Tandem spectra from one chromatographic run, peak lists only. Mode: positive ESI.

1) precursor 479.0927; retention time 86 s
139.0389 = 999 / 140.0434 = 83 / 217.0042 = 57 / 225.0087 = 60 / 243.0153 = 103 / 261.0277 = 148 / 289.0715 = 46 / 335.0602 = 58 / 337.0220 = 55 / 345.0236 = 97 / 363.0405 = 267 / 381.0515 = 167 / 382.0527 = 52 / 393.0457 = 69

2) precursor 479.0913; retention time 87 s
139.0393 = 999 / 140.0422 = 75 / 163.0400 = 44 / 225.0069 = 57 / 237.0079 = 41 / 243.0204 = 137 / 261.0285 = 95 / 345.0275 = 64 / 363.0379 = 156 / 381.0492 = 120

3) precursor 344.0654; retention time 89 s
139.0112 = 70 / 139.0392 = 999 / 140.0435 = 106 / 178.9997 = 57 / 205.0484 = 57 / 206.9923 = 58 / 213.0059 = 73 / 215.0227 = 93 / 217.0035 = 45 / 225.0057 = 71 / 231.0202 = 49 / 243.0171 = 134 / 257.0280 = 54 / 261.0290 = 161

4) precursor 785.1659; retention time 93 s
139.0396 = 999 / 289.0709 = 118 / 307.0810 = 536 / 308.0841 = 91 / 326.0551 = 438 / 335.0593 = 416 / 344.0651 = 308 / 363.0386 = 275 / 375.0383 = 99 / 381.0496 = 184 / 393.0477 = 97 / 513.0676 = 178 / 531.0833 = 304 / 532.0802 = 116

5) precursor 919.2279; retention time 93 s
139.0391 = 480 / 140.0429 = 44 / 151.0387 = 70 / 169.0488 = 59 / 181.0500 = 76 / 289.0707 = 66 / 307.0815 = 999 / 308.0851 = 163

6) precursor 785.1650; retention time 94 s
139.0395 = 999 / 181.0488 = 125 / 289.0717 = 110 / 307.0812 = 800 / 326.0560 = 345 / 335.0604 = 640 / 344.0647 = 334 / 363.0388 = 340 / 381.0469 = 229 / 393.0448 = 306 / 479.0898 = 120 / 501.0710 = 109 / 531.0807 = 356 / 532.0845 = 143

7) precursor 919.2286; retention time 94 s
139.0392 = 492 / 140.0422 = 49 / 151.0388 = 56 / 169.0502 = 51 / 181.0502 = 76 / 289.0701 = 57 / 307.0811 = 999 / 308.0837 = 179

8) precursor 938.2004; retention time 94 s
139.0388 = 221 / 289.0727 = 48 / 307.0811 = 999 / 308.0846 = 175 / 326.0541 = 59 / 329.0630 = 771 / 330.0665 = 113 / 335.0598 = 62 / 344.0663 = 42 / 347.0744 = 57 / 531.0807 = 52

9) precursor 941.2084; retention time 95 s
139.0384 = 119 / 307.0822 = 206 / 308.0848 = 102 / 326.0562 = 59 / 329.0634 = 999 / 330.0672 = 154 / 335.0580 = 59 / 347.0741 = 56 / 479.0902 = 40

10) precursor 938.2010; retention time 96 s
139.0398 = 248 / 140.0440 = 40 / 181.0497 = 52 / 289.0726 = 50 / 307.0819 = 999 / 308.0852 = 194 / 326.0516 = 52 / 329.0629 = 867 / 330.0659 = 107 / 335.0579 = 51 / 347.0728 = 43

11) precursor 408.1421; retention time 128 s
166.0454 = 155 / 175.0512 = 120 / 194.0815 = 105 / 195.0880 = 145 / 204.0630 = 205 / 210.0772 = 113 / 217.0696 = 871 / 223.0675 = 94 / 232.0721 = 932 / 235.0803 = 258 / 241.0768 = 999 / 269.0574 = 87 / 287.0657 = 115 / 320.1067 = 355

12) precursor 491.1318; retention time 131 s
163.0403 = 158 / 195.0884 = 759 / 196.0913 = 76 / 251.0250 = 224 / 267.0134 = 101 / 268.0234 = 45 / 269.0333 = 999 / 270.0381 = 105 / 285.0266 = 106 / 295.0124 = 76 / 299.0067 = 54 / 313.0219 = 284 / 315.0608 = 53 / 443.1066 = 55

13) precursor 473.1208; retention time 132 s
84.9608 = 454 / 102.9706 = 56 / 195.0898 = 180 / 232.0688 = 48 / 279.0421 = 106 / 287.0650 = 54 / 297.0510 = 537 / 298.0515 = 92 / 315.0623 = 999 / 316.0617 = 131

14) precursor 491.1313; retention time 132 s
163.0383 = 175 / 195.0884 = 871 / 196.0892 = 75 / 251.0234 = 292 / 267.0149 = 102 / 269.0323 = 999 / 270.0348 = 147 / 285.0295 = 137 / 287.0677 = 68 / 295.0121 = 96 / 297.0522 = 106 / 313.0222 = 300 / 315.0590 = 67 / 353.0758 = 114

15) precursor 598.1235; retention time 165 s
139.0404 = 412 / 147.0479 = 323 / 153.0160 = 329 / 163.0387 = 470 / 217.0496 = 999 / 247.0593 = 485 / 287.0549 = 347 / 289.0715 = 514 / 297.0363 = 305 / 311.0505 = 381 / 431.0764 = 485 / 449.0823 = 832 / 465.0484 = 326 / 483.0547 = 350

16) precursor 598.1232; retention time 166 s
127.0386 = 292 / 139.0380 = 489 / 163.0387 = 242 / 217.0509 = 426 / 247.0603 = 331 / 257.0441 = 292 / 275.0589 = 233 / 287.0548 = 231 / 289.0710 = 213 / 311.0513 = 392 / 313.0706 = 342 / 409.0926 = 306 / 431.0771 = 224 / 449.0867 = 999

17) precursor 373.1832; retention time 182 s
139.0391 = 51 / 153.0183 = 49 / 191.0689 = 107 / 208.0975 = 111 / 229.0390 = 48 / 371.1681 = 88 / 373.1843 = 999

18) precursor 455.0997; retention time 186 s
123.0455 = 55 / 139.0390 = 999 / 140.0419 = 71 / 197.0128 = 42 / 209.0139 = 41 / 227.0226 = 80 / 233.0450 = 53 / 245.0344 = 64 / 329.0302 = 74 / 343.0453 = 43 / 347.0446 = 200 / 348.0438 = 42 / 365.0531 = 181 / 366.0599 = 50

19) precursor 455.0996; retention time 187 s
123.0454 = 57 / 139.0394 = 999 / 140.0416 = 89 / 153.0184 = 69 / 179.0353 = 69 / 209.0130 = 49 / 227.0193 = 73 / 233.0419 = 79 / 243.0686 = 54 / 244.0675 = 59 / 245.0342 = 67 / 329.0311 = 54 / 347.0433 = 170 / 365.0559 = 101

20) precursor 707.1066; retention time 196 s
139.0388 = 999 / 153.0175 = 107 / 163.0407 = 103 / 205.0513 = 101 / 289.0699 = 822 / 290.0747 = 132 / 345.0288 = 189 / 363.0428 = 197 / 381.0501 = 107 / 497.0343 = 103 / 515.0446 = 152 / 516.0533 = 89 / 533.0607 = 73 / 685.0701 = 210

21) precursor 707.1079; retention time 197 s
139.0393 = 999 / 153.0185 = 81 / 163.0392 = 196 / 205.0498 = 146 / 249.1085 = 178 / 289.0709 = 708 / 290.0740 = 121 / 345.0258 = 192 / 363.0384 = 306 / 381.0491 = 137 / 497.0405 = 106 / 515.0536 = 200 / 547.0394 = 75 / 685.0732 = 164

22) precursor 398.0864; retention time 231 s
143.0010 = 52 / 158.9998 = 56 / 161.0120 = 45 / 201.0087 = 55 / 219.0171 = 119 / 237.0286 = 164 / 248.0926 = 48 / 287.0553 = 999 / 288.0600 = 217 / 343.0149 = 42 / 361.0215 = 67 / 379.0341 = 182 / 380.0424 = 47

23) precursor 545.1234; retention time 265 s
119.0491 = 57 / 139.0404 = 68 / 147.0436 = 999 / 148.0487 = 111 / 201.0072 = 51 / 219.0189 = 151 / 237.0305 = 114 / 303.0501 = 71 / 329.0525 = 52 / 347.0656 = 143 / 365.0746 = 245 / 491.1081 = 126 / 492.1026 = 71 / 509.1201 = 74

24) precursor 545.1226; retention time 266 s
119.0513 = 95 / 138.0622 = 59 / 139.0387 = 75 / 147.0447 = 999 / 148.0487 = 124 / 153.0189 = 55 / 195.0871 = 427 / 219.0188 = 91 / 223.1070 = 57 / 237.0251 = 104 / 347.0658 = 127 / 365.0732 = 173 / 491.1112 = 241 / 509.1204 = 64

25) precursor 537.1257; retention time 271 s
119.0478 = 65 / 147.0442 = 999 / 148.0470 = 165 / 163.0751 = 46 / 219.0185 = 65 / 237.0309 = 90 / 273.0269 = 41 / 275.0471 = 41 / 287.0500 = 41 / 319.0758 = 45 / 347.0620 = 65 / 365.0748 = 239 / 491.1101 = 166 / 492.1101 = 50

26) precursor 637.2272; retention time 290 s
151.0410 = 45 / 163.0431 = 42 / 167.0717 = 58 / 195.0883 = 62 / 211.0921 = 34 / 301.0657 = 34 / 410.1359 = 138 / 411.1348 = 36 / 413.1602 = 48 / 425.1238 = 44 / 440.1448 = 210 / 441.1520 = 47 / 444.1789 = 38 / 637.2256 = 999

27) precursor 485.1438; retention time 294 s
131.0479 = 90 / 135.0448 = 74 / 145.0306 = 92 / 163.0390 = 999 / 164.0418 = 121 / 483.2569 = 746

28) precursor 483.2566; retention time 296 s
131.0501 = 119 / 135.0431 = 134 / 145.0274 = 103 / 163.0391 = 999 / 164.0434 = 139 / 481.2445 = 134 / 483.2581 = 284

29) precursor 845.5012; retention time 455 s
155.1087 = 16 / 184.0721 = 91 / 273.1852 = 20 / 335.2520 = 27 / 365.2307 = 18 / 422.2331 = 21 / 535.2893 = 37 / 536.2930 = 19 / 551.2795 = 23 / 603.4505 = 17 / 609.4407 = 17 / 626.4615 = 17 / 843.4863 = 91 / 845.5014 = 999

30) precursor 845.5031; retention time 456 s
184.0740 = 108 / 273.1836 = 17 / 275.2010 = 24 / 313.2726 = 42 / 335.2575 = 35 / 535.2834 = 54 / 536.2876 = 20 / 551.2846 = 41 / 843.4808 = 49 / 845.5018 = 999

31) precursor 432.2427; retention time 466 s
95.0854 = 42 / 229.0795 = 48 / 247.0825 = 60 / 317.1803 = 50 / 335.1900 = 136 / 349.1659 = 59 / 367.1766 = 138 / 385.1856 = 55 / 429.3200 = 999 / 430.3225 = 351

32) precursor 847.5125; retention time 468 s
184.0718 = 84 / 313.2766 = 92 / 365.2341 = 48 / 519.2870 = 59 / 844.4846 = 59 / 845.5009 = 999 / 847.5176 = 972

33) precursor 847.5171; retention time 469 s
184.0739 = 89 / 273.1838 = 48 / 313.2710 = 88 / 365.2338 = 60 / 519.2959 = 72 / 567.2759 = 55 / 844.4879 = 89 / 845.5011 = 999 / 847.5156 = 661

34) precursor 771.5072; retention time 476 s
184.0732 = 421 / 517.4002 = 73 / 591.4365 = 100 / 609.4501 = 999 / 610.4531 = 392 / 611.4580 = 103 / 771.5089 = 215

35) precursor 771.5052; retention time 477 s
184.0733 = 230 / 517.4037 = 82 / 591.4395 = 61 / 592.4418 = 41 / 609.4507 = 999 / 610.4528 = 460 / 611.4603 = 103 / 771.5045 = 278

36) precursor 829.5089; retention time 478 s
184.0737 = 73 / 185.0799 = 13 / 229.1463 = 11 / 313.2652 = 12 / 333.2463 = 18 / 467.3719 = 11 / 535.2861 = 100 / 536.2960 = 35 / 611.4648 = 11 / 719.4351 = 9 / 769.4599 = 12 / 827.4910 = 10 / 829.5057 = 999

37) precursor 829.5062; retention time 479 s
184.0745 = 56 / 259.2037 = 7 / 260.2117 = 8 / 313.2718 = 10 / 335.2531 = 7 / 535.2867 = 88 / 536.2847 = 24 / 537.2968 = 9 / 610.4611 = 9 / 611.4606 = 10 / 826.5150 = 7 / 827.4789 = 12 / 827.5318 = 21 / 829.5067 = 999

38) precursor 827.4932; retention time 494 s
184.0738 = 141 / 335.2606 = 21 / 336.2614 = 42 / 519.2944 = 54 / 520.2910 = 52 / 549.2642 = 88 / 550.2725 = 23 / 824.5250 = 28 / 825.4764 = 51 / 827.4892 = 999

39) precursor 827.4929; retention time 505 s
184.0743 = 129 / 273.1899 = 48 / 291.1972 = 32 / 313.2759 = 78 / 331.1893 = 34 / 335.2616 = 59 / 347.2219 = 75 / 519.2934 = 81 / 535.2861 = 26 / 549.2655 = 33 / 585.4537 = 29 / 825.4764 = 91 / 825.5227 = 79 / 827.4905 = 999

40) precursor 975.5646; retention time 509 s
259.2045 = 11 / 261.2206 = 10 / 333.2408 = 17 / 334.2463 = 9 / 335.2578 = 15 / 336.2653 = 12 / 487.2604 = 25 / 487.7679 = 12 / 611.4714 = 8 / 612.4687 = 24 / 613.4664 = 10 / 681.3424 = 16 / 697.3458 = 13 / 975.5632 = 999

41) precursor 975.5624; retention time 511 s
259.2075 = 17 / 333.2416 = 11 / 335.2615 = 12 / 336.2589 = 17 / 487.2675 = 17 / 487.7594 = 13 / 611.4762 = 11 / 612.4677 = 15 / 613.4776 = 10 / 681.3469 = 21 / 682.3577 = 14 / 697.3452 = 15 / 973.5527 = 12 / 975.5631 = 999

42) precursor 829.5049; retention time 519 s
184.0751 = 97 / 257.1852 = 17 / 333.2021 = 28 / 335.2566 = 47 / 519.2962 = 92 / 551.2866 = 25 / 645.5868 = 14 / 827.4941 = 22 / 827.5575 = 15 / 829.5056 = 999

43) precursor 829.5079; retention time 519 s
184.0721 = 105 / 185.0774 = 17 / 275.2031 = 22 / 333.2041 = 41 / 351.2584 = 15 / 519.2900 = 70 / 520.3132 = 13 / 551.2866 = 43 / 827.4965 = 33 / 829.5061 = 999

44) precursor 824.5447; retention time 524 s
184.0746 = 203 / 261.2238 = 163 / 269.1726 = 170 / 275.1997 = 216 / 333.2023 = 124 / 335.2590 = 999 / 336.2628 = 180 / 349.2374 = 291 / 519.2930 = 255 / 529.3898 = 358 / 530.3955 = 121 / 551.2831 = 259 / 609.4540 = 151 / 628.4597 = 95

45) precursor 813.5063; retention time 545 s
184.0735 = 150 / 185.0774 = 9 / 335.2573 = 10 / 497.3134 = 6 / 519.2930 = 83 / 520.2995 = 18 / 535.2885 = 29 / 536.2939 = 8 / 813.5109 = 999

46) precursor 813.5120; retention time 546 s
184.0733 = 58 / 259.2059 = 7 / 333.2438 = 5 / 335.2571 = 14 / 336.2599 = 6 / 519.2940 = 82 / 520.2975 = 20 / 535.2881 = 55 / 536.2912 = 16 / 813.5114 = 999

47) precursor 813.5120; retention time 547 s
184.0734 = 80 / 259.2070 = 6 / 317.2097 = 5 / 333.2421 = 6 / 335.2583 = 17 / 336.2621 = 8 / 519.2933 = 82 / 520.2950 = 24 / 521.3029 = 5 / 535.2872 = 77 / 536.2927 = 21 / 612.4718 = 5 / 813.5115 = 999

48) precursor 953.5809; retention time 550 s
184.0750 = 12 / 260.2034 = 15 / 313.2760 = 13 / 314.2808 = 12 / 315.2835 = 11 / 333.2401 = 17 / 589.4845 = 11 / 590.4822 = 14 / 659.3644 = 21 / 697.3314 = 16 / 698.3452 = 10 / 813.5103 = 47 / 814.5225 = 24 / 953.5820 = 999

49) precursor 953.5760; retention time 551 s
184.0740 = 101 / 273.1838 = 51 / 953.5818 = 999

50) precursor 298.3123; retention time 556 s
256.2660 = 121 / 257.2679 = 57 / 298.3094 = 999

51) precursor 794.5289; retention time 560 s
146.9832 = 55 / 184.0737 = 999 / 185.0786 = 58 / 611.4650 = 194 / 612.4616 = 54 / 735.4571 = 218 / 736.4606 = 85 / 780.5582 = 74 / 794.5306 = 184

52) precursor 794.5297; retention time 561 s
184.0734 = 999 / 185.0764 = 122 / 611.4633 = 201 / 612.4678 = 102 / 735.4608 = 188 / 736.4669 = 81 / 780.5526 = 112 / 794.5291 = 163

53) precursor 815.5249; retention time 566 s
184.0738 = 999 / 185.0758 = 56 / 259.2057 = 58 / 313.2726 = 108 / 535.2870 = 56 / 633.5828 = 56 / 815.5279 = 728

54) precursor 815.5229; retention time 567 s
184.0733 = 999 / 185.0773 = 56 / 239.2370 = 48 / 259.2053 = 280 / 260.2112 = 81 / 313.2748 = 210 / 314.2805 = 48 / 333.2430 = 128 / 535.2883 = 53 / 589.4857 = 60 / 591.4902 = 48 / 633.5776 = 76 / 813.5167 = 392 / 815.5267 = 469

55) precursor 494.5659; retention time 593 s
184.0735 = 25 / 242.2839 = 26 / 270.3136 = 35 / 494.5664 = 999

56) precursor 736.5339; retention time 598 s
184.0715 = 48 / 306.2777 = 118 / 307.2891 = 37 / 597.4916 = 41 / 736.5331 = 999

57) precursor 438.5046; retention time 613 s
184.0749 = 54 / 438.5035 = 999

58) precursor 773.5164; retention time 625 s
184.0737 = 952 / 185.0753 = 92 / 495.2926 = 96 / 519.2867 = 89 / 773.5176 = 999

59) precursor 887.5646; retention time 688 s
531.2377 = 87 / 548.2457 = 46 / 549.2477 = 70 / 559.2357 = 55 / 591.2595 = 999 / 592.2636 = 389 / 593.2656 = 73 / 608.2621 = 153 / 609.2695 = 499 / 610.2753 = 179 / 611.2766 = 42 / 869.5568 = 123 / 870.5567 = 58 / 887.5687 = 324

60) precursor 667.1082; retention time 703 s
447.2975 = 75 / 481.3044 = 68 / 651.4442 = 102 / 652.1031 = 70 / 667.1056 = 999

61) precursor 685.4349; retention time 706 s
683.4372 = 13 / 685.4360 = 999

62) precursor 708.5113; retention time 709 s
439.2060 = 148 / 440.2065 = 48 / 495.2666 = 594 / 496.2691 = 204 / 497.2739 = 48 / 551.3284 = 847 / 552.3322 = 305 / 553.3357 = 61 / 607.3909 = 999 / 608.3938 = 376 / 609.3960 = 78 / 663.4521 = 752 / 664.4583 = 360 / 665.4525 = 81

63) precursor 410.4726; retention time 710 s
410.4710 = 999

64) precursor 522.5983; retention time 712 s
520.5822 = 66 / 522.5967 = 999

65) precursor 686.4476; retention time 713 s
510.3345 = 32 / 539.3521 = 33 / 671.1133 = 73 / 671.7873 = 33 / 684.4536 = 45 / 686.4462 = 999

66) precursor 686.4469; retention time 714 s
394.2434 = 48 / 423.2697 = 48 / 452.2760 = 52 / 670.7811 = 93 / 671.1275 = 50 / 683.4285 = 47 / 686.4487 = 999

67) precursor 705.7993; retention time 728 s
481.2910 = 46 / 690.1241 = 73 / 690.4465 = 61 / 705.7986 = 999

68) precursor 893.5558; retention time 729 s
539.2428 = 999 / 540.2454 = 425 / 541.2498 = 64 / 583.2338 = 42 / 615.2570 = 264 / 616.2614 = 95 / 893.5533 = 354

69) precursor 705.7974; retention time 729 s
394.2460 = 50 / 475.2846 = 62 / 626.4091 = 59 / 649.4161 = 53 / 656.4411 = 45 / 690.1171 = 53 / 690.4725 = 73 / 705.7992 = 999

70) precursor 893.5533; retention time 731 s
539.2407 = 999 / 540.2446 = 358 / 541.2463 = 61 / 614.2514 = 48 / 615.2593 = 281 / 616.2629 = 128 / 893.5537 = 386

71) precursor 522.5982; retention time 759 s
189.0104 = 36 / 522.5954 = 999

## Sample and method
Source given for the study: food metagenome
Instrument: maXis
Method: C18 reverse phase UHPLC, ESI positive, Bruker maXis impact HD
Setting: solid material, frozen
Extract: ethanol-water (19:1)
Food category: food_source_plant
Material: Tea_oolong
Study: GFOP - Food - Beverage - Data set 1
Keywords: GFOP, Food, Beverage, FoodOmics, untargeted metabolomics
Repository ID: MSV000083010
